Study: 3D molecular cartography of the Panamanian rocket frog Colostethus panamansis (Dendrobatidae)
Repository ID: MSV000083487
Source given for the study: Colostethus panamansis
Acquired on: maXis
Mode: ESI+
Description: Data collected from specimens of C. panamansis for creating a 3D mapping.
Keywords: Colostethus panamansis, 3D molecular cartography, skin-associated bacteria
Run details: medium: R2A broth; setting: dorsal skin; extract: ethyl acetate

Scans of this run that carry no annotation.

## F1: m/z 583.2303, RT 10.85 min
(102.131 65);(121.020 51);(125.021 69);(137.059 52);(221.157 54);(268.304 51);(300.814 54);(377.036 52);(411.981 49);(558.023 100)

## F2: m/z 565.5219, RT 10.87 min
(239.248 8);(281.298 17);(282.281 79);(283.278 22);(299.305 18);(309.323 31);(310.308 100);(311.314 24);(327.335 26);(328.341 9)

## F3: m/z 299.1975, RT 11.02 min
(95.091 100);(109.101 36);(133.104 48);(138.068 35);(149.031 39);(183.177 42);(241.193 34);(252.142 35);(283.045 35);(284.264 46)

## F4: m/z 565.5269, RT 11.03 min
(255.199 8);(281.293 13);(282.277 66);(283.281 16);(299.306 34);(300.313 10);(309.322 16);(310.307 100);(311.312 21);(327.340 11)

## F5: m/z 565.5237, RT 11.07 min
(123.041 10);(281.297 12);(282.279 100);(283.281 15);(309.328 28);(310.310 74);(311.313 19);(312.321 10);(327.336 19);(328.348 7)

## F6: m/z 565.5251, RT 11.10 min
(269.128 6);(281.213 13);(281.295 13);(282.278 59);(283.281 17);(299.303 23);(309.327 26);(310.308 100);(311.316 22);(327.334 31)

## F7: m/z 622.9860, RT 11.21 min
(331.953 16);(351.958 12);(393.973 30);(413.975 17);(415.973 17);(455.985 20);(475.994 18);(477.988 53);(540.006 100);(558.020 34)

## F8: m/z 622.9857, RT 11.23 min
(331.952 17);(393.969 25);(413.977 15);(415.975 11);(455.989 19);(475.998 21);(477.988 37);(540.007 100);(541.006 16);(558.016 38)

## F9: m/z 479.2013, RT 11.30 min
(141.017 47);(223.062 25);(225.042 31);(263.126 100);(264.129 21);(265.104 17);(310.125 53);(385.238 33);(432.235 55);(434.199 22)

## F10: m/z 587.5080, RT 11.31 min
(115.079 55);(115.115 54);(140.102 45);(162.113 61);(173.103 47);(287.147 85);(296.206 56);(305.246 100);(322.257 59);(355.147 47)

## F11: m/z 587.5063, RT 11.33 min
(107.088 95);(271.150 51);(287.152 100);(295.117 46);(301.138 51);(319.227 47);(343.228 53);(380.114 51);(541.376 50);(584.293 50)

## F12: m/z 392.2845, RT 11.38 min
(137.118 12);(149.021 13);(244.059 13);(250.176 100);(251.179 16);(264.193 36);(265.198 14);(300.059 15);(375.291 24);(390.298 17)

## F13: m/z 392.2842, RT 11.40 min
(114.065 15);(149.027 17);(226.041 14);(250.179 100);(251.181 25);(264.192 23);(265.200 27);(294.186 14);(335.218 25);(375.296 23)

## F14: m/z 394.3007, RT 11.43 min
(109.055 6);(149.022 9);(235.132 5);(236.159 17);(237.164 7);(250.175 20);(305.246 7);(350.217 8);(391.277 6);(392.313 100)

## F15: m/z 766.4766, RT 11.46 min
(133.084 48);(147.078 18);(165.090 28);(177.111 49);(209.121 15);(247.204 60);(291.229 100);(292.236 16);(392.320 17);(749.506 20)

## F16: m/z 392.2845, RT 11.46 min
(124.117 24);(128.075 36);(149.021 50);(236.164 49);(250.173 100);(251.176 31);(264.206 27);(289.233 24);(333.202 33);(389.233 25)

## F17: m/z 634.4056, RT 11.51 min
(133.086 44);(147.080 16);(177.112 27);(209.116 29);(247.205 91);(291.233 100);(292.234 23);(335.259 19);(491.288 16);(617.422 21)

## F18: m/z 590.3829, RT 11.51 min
(133.085 43);(147.082 22);(165.089 24);(247.203 94);(291.229 80);(292.234 17);(310.309 16);(321.239 15);(587.546 100);(588.549 34)

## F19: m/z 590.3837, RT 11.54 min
(121.065 17);(147.080 18);(165.093 18);(177.116 13);(247.205 64);(291.230 57);(292.237 17);(310.311 43);(587.545 100);(588.553 40)

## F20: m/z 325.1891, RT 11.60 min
(139.075 70);(177.163 78);(180.100 68);(221.149 62);(262.150 76);(269.703 90);(288.235 68);(307.277 64);(310.252 63);(323.153 100)

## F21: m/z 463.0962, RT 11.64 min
(207.031 9);(223.063 51);(225.042 85);(226.042 19);(227.021 17);(281.055 13);(285.011 10);(299.061 100);(300.062 28);(301.058 9)

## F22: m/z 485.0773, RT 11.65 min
(223.064 27);(224.063 28);(225.058 40);(227.035 100);(229.020 31);(283.044 24);(299.063 50);(301.060 78);(302.058 35);(392.303 31)

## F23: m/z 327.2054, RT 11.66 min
(95.054 8);(109.102 9);(155.088 5);(187.107 11);(205.122 6);(208.132 7);(223.095 7);(235.208 7);(266.134 6);(325.213 100)

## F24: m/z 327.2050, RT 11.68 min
(204.147 11);(207.083 11);(215.085 9);(243.181 9);(251.123 12);(257.079 11);(305.182 11);(308.169 12);(325.165 9);(325.209 100)

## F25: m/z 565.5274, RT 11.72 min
(281.292 22);(282.279 100);(283.281 31);(299.304 17);(300.310 9);(309.326 11);(310.311 84);(311.315 30);(327.340 20);(390.295 10)

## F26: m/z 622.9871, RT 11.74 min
(349.965 11);(393.969 34);(413.976 11);(415.973 9);(455.987 20);(475.987 23);(477.989 29);(540.006 100);(541.018 17);(558.016 35)

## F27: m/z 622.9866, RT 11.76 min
(289.940 14);(331.952 12);(393.971 18);(413.977 14);(415.982 12);(457.982 12);(475.994 23);(477.990 26);(540.004 100);(558.008 24)

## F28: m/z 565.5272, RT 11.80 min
(281.294 18);(282.279 100);(283.282 37);(299.311 16);(309.326 17);(310.311 97);(311.313 38);(327.339 10);(328.335 7);(563.375 8)

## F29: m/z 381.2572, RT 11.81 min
(178.089 51);(195.138 28);(206.116 48);(225.163 26);(234.114 45);(236.126 35);(291.171 78);(323.120 92);(336.229 100);(348.286 38)

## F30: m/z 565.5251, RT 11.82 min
(281.297 13);(282.278 79);(283.280 23);(299.306 22);(309.322 20);(310.311 100);(311.306 19);(327.335 14);(562.399 9);(563.405 10)

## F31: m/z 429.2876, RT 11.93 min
(137.072 55);(174.068 42);(186.119 51);(235.126 62);(240.118 47);(298.162 44);(387.190 59);(393.295 55);(427.292 55);(427.323 100)

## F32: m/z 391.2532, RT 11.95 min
(95.088 58);(97.099 58);(107.083 79);(149.024 78);(150.091 69);(155.110 55);(185.070 61);(197.114 61);(225.037 68);(389.251 100)

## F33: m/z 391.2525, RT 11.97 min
(123.084 85);(127.110 100);(133.086 65);(204.113 57);(252.169 72);(294.187 58);(331.266 63);(333.275 98);(363.288 56);(389.243 84)

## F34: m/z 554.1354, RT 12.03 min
(223.063 86);(225.043 90);(226.043 17);(281.051 18);(285.009 46);(299.061 100);(300.062 28);(303.020 19);(355.069 88);(356.068 33)

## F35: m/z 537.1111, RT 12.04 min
(223.062 15);(225.041 24);(281.293 8);(282.280 100);(283.282 17);(285.010 18);(299.060 29);(299.303 18);(301.067 6);(355.069 23)

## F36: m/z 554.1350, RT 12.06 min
(223.064 100);(225.042 96);(226.043 18);(285.009 66);(299.062 96);(300.062 38);(303.020 21);(355.069 85);(356.069 36);(357.065 21)

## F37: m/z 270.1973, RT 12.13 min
(113.082 7);(137.101 6);(140.107 27);(168.102 53);(207.149 15);(208.150 7);(224.124 6);(225.159 100);(226.144 26);(230.145 8)

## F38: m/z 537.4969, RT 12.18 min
(281.294 15);(282.278 100);(283.282 19);(284.281 3);(299.304 14);(300.309 4)

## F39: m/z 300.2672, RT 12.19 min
(95.085 24);(109.102 13);(123.125 6);(159.078 6);(160.083 6);(245.112 6);(267.194 5);(282.276 100);(283.266 98);(284.262 25)

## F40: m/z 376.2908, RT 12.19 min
(374.303 100)

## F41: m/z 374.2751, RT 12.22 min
(135.080 79);(136.113 59);(191.109 65);(227.023 90);(248.011 69);(250.229 69);(271.188 67);(286.005 100);(338.351 71);(359.299 65)

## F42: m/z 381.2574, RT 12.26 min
(112.076 18);(126.092 22);(177.096 19);(180.100 36);(234.111 69);(236.124 25);(279.167 23);(291.170 100);(322.210 26);(336.231 94)

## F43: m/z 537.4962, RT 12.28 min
(254.248 2);(281.296 17);(282.278 100);(283.283 16);(284.288 2);(299.305 16);(300.311 3);(310.307 3);(535.383 4)

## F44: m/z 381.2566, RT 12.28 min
(126.091 27);(182.114 19);(206.119 24);(225.160 19);(234.113 67);(235.116 15);(279.169 21);(291.170 100);(336.226 99);(337.234 20)

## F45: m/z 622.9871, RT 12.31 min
(333.949 12);(393.972 18);(415.974 14);(455.989 22);(457.992 13);(475.992 13);(477.989 55);(540.004 100);(541.014 14);(558.013 47)

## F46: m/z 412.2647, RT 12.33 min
(376.318 100);(377.323 14)

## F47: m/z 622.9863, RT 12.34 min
(331.955 16);(351.966 13);(393.971 16);(415.975 11);(455.988 17);(475.992 27);(477.987 29);(540.006 100);(541.007 15);(558.015 49)

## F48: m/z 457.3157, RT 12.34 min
(97.100 53);(141.020 50);(197.108 55);(218.891 65);(285.239 66);(296.154 49);(343.174 50);(352.277 66);(399.281 100);(400.285 76)

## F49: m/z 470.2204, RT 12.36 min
(95.087 8);(137.061 11);(185.127 6);(250.187 6);(376.316 100);(377.326 32);(412.294 10);(414.289 7);(415.286 6);(435.299 6)

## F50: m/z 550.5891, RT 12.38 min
(108.095 35);(137.074 34);(175.030 47);(191.144 32);(215.052 32);(298.346 100);(299.066 40);(299.353 33);(376.311 66);(483.150 37)

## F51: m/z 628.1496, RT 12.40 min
(223.063 52);(224.062 17);(225.043 36);(285.009 32);(299.060 58);(300.060 16);(303.020 17);(355.071 100);(356.074 32);(359.023 41)

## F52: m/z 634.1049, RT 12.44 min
(225.059 53);(287.007 35);(299.064 36);(300.062 31);(301.058 52);(302.061 36);(356.070 54);(357.067 100);(358.069 84);(359.063 34)

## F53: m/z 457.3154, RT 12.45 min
(101.072 62);(123.029 34);(125.086 33);(209.081 87);(211.042 30);(225.151 36);(309.100 32);(396.246 36);(397.261 100);(399.283 68)

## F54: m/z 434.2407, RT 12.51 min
(137.067 10);(142.981 7);(154.089 11);(182.131 7);(303.236 7);(326.262 7);(330.251 7);(376.317 100);(377.317 35);(399.283 8)

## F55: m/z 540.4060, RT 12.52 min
(133.085 8);(177.109 3);(254.244 3);(281.295 18);(282.280 100);(283.280 28);(284.282 6);(299.305 16);(300.306 6);(310.305 9)

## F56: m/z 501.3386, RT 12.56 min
(96.083 54);(123.042 79);(123.119 52);(125.098 51);(151.112 51);(176.067 51);(237.108 100);(295.157 62);(335.226 60);(386.269 58)

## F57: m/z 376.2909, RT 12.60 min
(161.093 66);(228.042 83);(247.092 97);(250.144 96);(261.107 66);(307.203 69);(319.111 81);(319.225 74);(361.313 66);(374.375 100)

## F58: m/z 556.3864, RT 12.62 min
(127.113 14);(136.063 100);(137.064 16);(148.062 11);(204.127 26);(225.048 11);(335.297 9);(487.375 36);(488.367 29);(489.369 10)

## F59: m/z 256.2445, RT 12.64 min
(102.092 25);(124.079 25);(154.082 33);(155.069 68);(156.078 31);(182.117 29);(210.113 100);(211.108 34);(212.127 85);(214.137 28)

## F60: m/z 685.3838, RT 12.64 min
(137.098 33);(137.126 34);(335.212 32);(440.211 34);(441.190 33);(497.278 46);(553.336 100);(591.305 49);(609.380 34);(682.282 33)

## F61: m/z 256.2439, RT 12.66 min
(102.092 60);(116.110 48);(134.079 24);(144.138 34);(155.064 18);(210.115 29);(211.150 18);(212.104 22);(212.126 100);(214.141 23)

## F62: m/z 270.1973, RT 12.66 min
(98.061 13);(140.110 12);(167.118 17);(168.102 25);(169.108 5);(170.088 5);(207.149 29);(224.125 11);(225.161 100);(226.146 15)

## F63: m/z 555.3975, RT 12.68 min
(121.064 4);(136.062 100);(137.063 7);(204.125 19);(225.043 5);(299.060 9);(335.289 8);(352.316 4);(487.375 36);(488.378 16)

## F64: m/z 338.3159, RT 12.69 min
(115.081 59);(139.111 85);(159.115 65);(193.090 50);(209.085 89);(213.112 50);(227.022 48);(291.186 100);(292.202 48);(336.350 66)

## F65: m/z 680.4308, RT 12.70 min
(439.201 19);(495.264 100);(496.273 28);(551.327 95);(552.332 38);(553.344 12);(607.394 75);(608.397 27);(663.456 33);(664.460 16)

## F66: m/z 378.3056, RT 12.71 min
(180.099 30);(193.097 23);(206.119 27);(225.157 28);(234.109 34);(235.143 21);(291.167 61);(308.204 33);(336.231 100);(376.317 58)

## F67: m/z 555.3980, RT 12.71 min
(136.062 100);(137.064 10);(148.065 4);(204.124 18);(299.060 5);(335.298 8);(336.294 6);(487.375 44);(488.371 16);(489.366 4)

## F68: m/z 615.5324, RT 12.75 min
(162.103 28);(163.158 26);(197.160 23);(225.116 26);(230.092 24);(248.999 24);(363.027 28);(367.176 24);(415.261 24);(559.513 100)

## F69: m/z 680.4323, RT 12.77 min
(439.203 10);(495.268 100);(496.269 17);(551.330 76);(552.336 18);(607.391 73);(608.394 21);(663.459 37);(664.450 11);(677.419 12)

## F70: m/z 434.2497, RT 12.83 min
(99.048 8);(120.998 9);(137.071 10);(139.118 9);(179.035 28);(376.321 100);(377.319 21);(378.328 9);(388.170 10);(390.187 13)

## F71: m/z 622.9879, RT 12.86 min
(393.969 15);(415.973 15);(416.970 12);(455.984 23);(475.994 25);(477.987 34);(540.008 100);(541.007 18);(558.018 23);(559.014 14)

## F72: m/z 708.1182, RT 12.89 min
(223.064 32);(225.053 31);(299.064 40);(300.062 37);(301.060 39);(355.068 69);(356.070 48);(357.067 100);(358.068 37);(361.024 44)

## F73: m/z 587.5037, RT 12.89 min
(149.130 35);(169.123 34);(181.083 100);(212.165 44);(237.109 67);(321.147 35);(376.318 42);(585.375 42);(585.450 53);(585.510 52)

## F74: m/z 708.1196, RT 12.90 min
(223.062 61);(299.061 80);(300.064 58);(301.059 87);(355.066 65);(356.068 58);(357.068 100);(358.069 76);(360.029 50);(361.025 64)

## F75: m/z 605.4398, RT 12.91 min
(211.092 10);(252.155 63);(253.148 14);(327.231 21);(376.317 52);(377.323 26);(545.410 12);(602.547 21);(603.423 15);(603.502 100)

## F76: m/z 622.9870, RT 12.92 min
(181.080 8);(351.950 12);(413.970 17);(415.961 13);(455.987 15);(456.997 14);(475.990 13);(477.988 31);(540.002 100);(558.020 28)

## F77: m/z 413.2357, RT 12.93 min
(109.066 5);(121.059 5);(171.004 16);(189.016 46);(190.020 6);(257.155 6);(301.140 100);(302.142 22);(368.206 6);(411.274 6)

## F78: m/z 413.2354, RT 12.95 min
(147.115 3);(171.005 8);(189.014 28);(190.016 5);(291.167 3);(301.140 100);(302.143 11);(319.150 3)

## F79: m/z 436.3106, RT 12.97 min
(103.127 6);(117.089 6);(149.023 100);(150.027 6);(191.068 7);(301.289 6);(321.090 7);(377.313 6);(389.184 11);(434.253 7)

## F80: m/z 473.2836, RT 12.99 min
(249.065 21);(291.110 8);(305.131 49);(306.133 11);(347.175 10);(361.191 100);(362.195 14);(413.264 9);(417.255 13);(471.322 7)

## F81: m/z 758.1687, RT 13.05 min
(167.056 29);(225.042 39);(239.095 27);(299.062 100);(300.067 19);(355.070 58);(359.029 47);(415.034 31);(429.092 31);(503.113 20)

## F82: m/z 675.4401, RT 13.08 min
(323.141 32);(415.255 35);(433.273 66);(461.454 36);(588.463 93);(589.482 34);(613.474 47);(615.578 100);(657.484 46);(673.499 60)

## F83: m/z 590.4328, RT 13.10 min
(123.044 12);(195.091 6);(197.069 8);(310.309 37);(327.330 12);(348.254 15);(587.549 100);(588.390 7);(588.453 9);(588.552 55)

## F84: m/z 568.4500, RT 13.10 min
(233.225 14);(282.278 69);(283.280 23);(299.301 20);(309.333 17);(310.311 100);(311.313 38);(326.270 46);(327.332 15);(328.344 14)

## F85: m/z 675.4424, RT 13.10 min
(137.059 46);(163.148 41);(372.264 33);(433.262 100);(584.509 35);(588.479 45);(612.453 37);(615.573 86);(657.477 53);(673.519 32)

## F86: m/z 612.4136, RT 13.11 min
(163.003 14);(239.086 15);(239.189 13);(282.282 28);(283.284 14);(293.138 14);(310.297 14);(370.231 100);(371.234 48);(517.278 19)

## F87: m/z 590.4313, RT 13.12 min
(97.079 6);(175.045 6);(303.052 6);(310.309 32);(327.342 6);(348.251 19);(565.377 6);(587.459 10);(587.548 100);(588.552 86)

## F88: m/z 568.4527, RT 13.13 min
(233.221 15);(251.235 13);(281.293 21);(282.277 62);(283.280 27);(310.310 100);(311.311 44);(326.266 39);(327.340 22);(344.284 16)

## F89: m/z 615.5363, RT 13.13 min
(179.110 19);(183.064 23);(217.103 19);(233.171 19);(279.116 22);(370.230 100);(371.233 31);(612.467 65);(613.463 97);(613.586 21)

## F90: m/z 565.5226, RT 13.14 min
(135.120 12);(282.278 97);(283.280 14);(299.306 26);(309.326 21);(310.310 100);(311.315 19);(326.274 20);(328.346 12);(344.282 13)

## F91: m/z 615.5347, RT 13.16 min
(255.107 14);(283.298 12);(326.270 14);(370.232 100);(371.237 24);(503.300 11);(559.533 12);(612.461 57);(613.459 89);(613.550 14)

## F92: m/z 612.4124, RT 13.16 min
(122.082 6);(123.044 7);(145.980 6);(193.074 6);(209.086 7);(282.274 8);(326.278 9);(370.233 100);(371.233 20);(517.287 12)

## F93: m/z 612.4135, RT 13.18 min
(111.079 10);(131.011 7);(132.985 8);(142.897 7);(179.063 7);(191.068 9);(287.202 10);(342.209 7);(370.230 100);(476.280 7)

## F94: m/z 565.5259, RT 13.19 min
(101.078 9);(233.224 10);(251.238 14);(281.297 26);(282.278 100);(283.287 18);(299.309 13);(309.325 28);(310.311 98);(563.369 12)

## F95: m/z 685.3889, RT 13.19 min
(137.053 61);(167.058 70);(181.080 54);(225.047 51);(292.206 46);(316.999 51);(359.243 63);(497.267 100);(553.339 62);(626.468 46)

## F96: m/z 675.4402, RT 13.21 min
(128.030 37);(433.268 64);(588.460 100);(612.467 87);(613.451 38);(614.467 49);(615.580 96);(616.573 58);(643.475 49);(673.510 56)

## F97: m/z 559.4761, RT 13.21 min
(123.042 49);(127.119 46);(155.106 40);(385.259 51);(386.936 42);(389.255 48);(484.351 55);(513.351 74);(523.172 41);(557.401 100)

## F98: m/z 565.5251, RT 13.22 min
(121.102 12);(123.043 7);(281.296 9);(282.278 100);(299.310 17);(310.311 46);(311.312 13);(326.270 29);(327.337 21);(447.297 7)

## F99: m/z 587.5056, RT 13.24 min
(95.081 27);(111.117 27);(175.030 25);(197.075 30);(233.228 28);(326.269 100);(327.277 37);(348.254 73);(529.464 26);(585.494 47)

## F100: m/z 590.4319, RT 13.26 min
(309.319 14);(310.309 30);(311.323 9);(313.118 6);(327.331 14);(348.248 37);(349.252 9);(587.545 100);(588.495 7);(588.551 84)

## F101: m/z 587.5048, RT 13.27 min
(144.079 34);(195.096 30);(253.104 40);(273.017 47);(316.993 36);(326.268 91);(337.124 30);(348.251 100);(584.273 35);(585.520 49)

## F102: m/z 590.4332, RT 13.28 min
(179.066 5);(310.311 54);(311.313 7);(316.993 7);(327.341 11);(348.253 21);(349.252 14);(587.461 6);(587.548 100);(588.550 63)

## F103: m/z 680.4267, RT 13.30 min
(439.202 33);(495.265 97);(496.267 28);(497.271 10);(551.326 100);(552.334 31);(607.391 70);(608.392 23);(663.452 38);(664.460 25)

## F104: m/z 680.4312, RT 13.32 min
(439.202 18);(495.264 77);(496.267 28);(551.329 100);(552.329 31);(553.335 9);(607.391 78);(608.394 33);(663.451 48);(664.453 17)

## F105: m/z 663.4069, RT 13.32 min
(383.139 16);(405.270 9);(439.202 47);(440.203 10);(495.264 100);(496.269 43);(551.329 56);(552.328 20);(607.392 49);(608.391 13)

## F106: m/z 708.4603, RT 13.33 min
(439.202 10);(495.264 79);(496.273 18);(551.326 100);(552.333 27);(607.388 79);(608.395 52);(663.453 64);(664.455 35);(665.455 12)

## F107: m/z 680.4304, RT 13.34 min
(439.203 15);(495.267 96);(496.267 31);(497.272 8);(551.329 100);(552.332 31);(607.391 75);(608.394 36);(663.456 47);(664.460 24)

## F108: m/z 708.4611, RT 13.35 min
(316.997 17);(439.204 24);(495.267 100);(496.270 27);(551.327 100);(552.332 41);(607.391 89);(608.394 53);(663.458 69);(664.457 32)

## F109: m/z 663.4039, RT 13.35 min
(383.141 10);(439.203 38);(440.206 10);(495.267 100);(496.265 20);(497.271 7);(551.328 66);(552.332 21);(607.392 34);(608.392 13)

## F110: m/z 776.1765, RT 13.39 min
(223.063 33);(285.009 27);(299.061 63);(355.069 100);(356.068 34);(357.069 22);(359.028 55);(360.028 19);(371.100 29);(429.087 28)

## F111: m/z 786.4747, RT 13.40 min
(124.086 100);(125.068 12);(193.084 9);(316.994 9);(608.409 8);(612.441 7);(782.997 8);(783.187 70);(784.109 8);(784.185 50)

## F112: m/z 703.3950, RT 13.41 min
(285.004 15);(299.058 12);(316.988 14);(355.070 19);(495.271 19);(685.435 100);(686.436 51);(687.439 14);(699.469 19);(700.978 15)

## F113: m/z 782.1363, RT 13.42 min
(223.063 42);(299.058 39);(300.063 27);(301.058 45);(355.072 49);(356.070 54);(357.068 100);(358.069 33);(359.027 30);(361.028 26)

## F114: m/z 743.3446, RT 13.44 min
(134.114 8);(239.096 9);(276.196 9);(367.777 8);(685.348 7);(685.438 100);(686.435 50);(687.442 21);(739.509 6);(741.593 8)

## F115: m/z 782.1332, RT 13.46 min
(167.057 35);(285.013 37);(299.062 95);(300.063 47);(301.056 87);(355.067 91);(356.071 66);(357.066 100);(361.024 55);(373.104 37)

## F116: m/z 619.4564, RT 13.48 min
(266.173 50);(267.178 13);(376.319 40);(540.002 14);(558.017 19);(559.516 17);(615.574 27);(616.581 100);(617.484 29);(617.583 24)

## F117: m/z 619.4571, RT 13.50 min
(266.172 100);(376.318 95);(377.328 20);(540.018 45);(541.003 20);(558.019 21);(559.519 28);(616.582 96);(617.485 37);(617.586 37)

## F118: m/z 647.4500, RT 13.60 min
(155.039 34);(237.104 25);(295.151 25);(405.255 27);(587.393 30);(587.550 100);(588.552 41);(630.463 77);(631.470 30);(644.599 24)
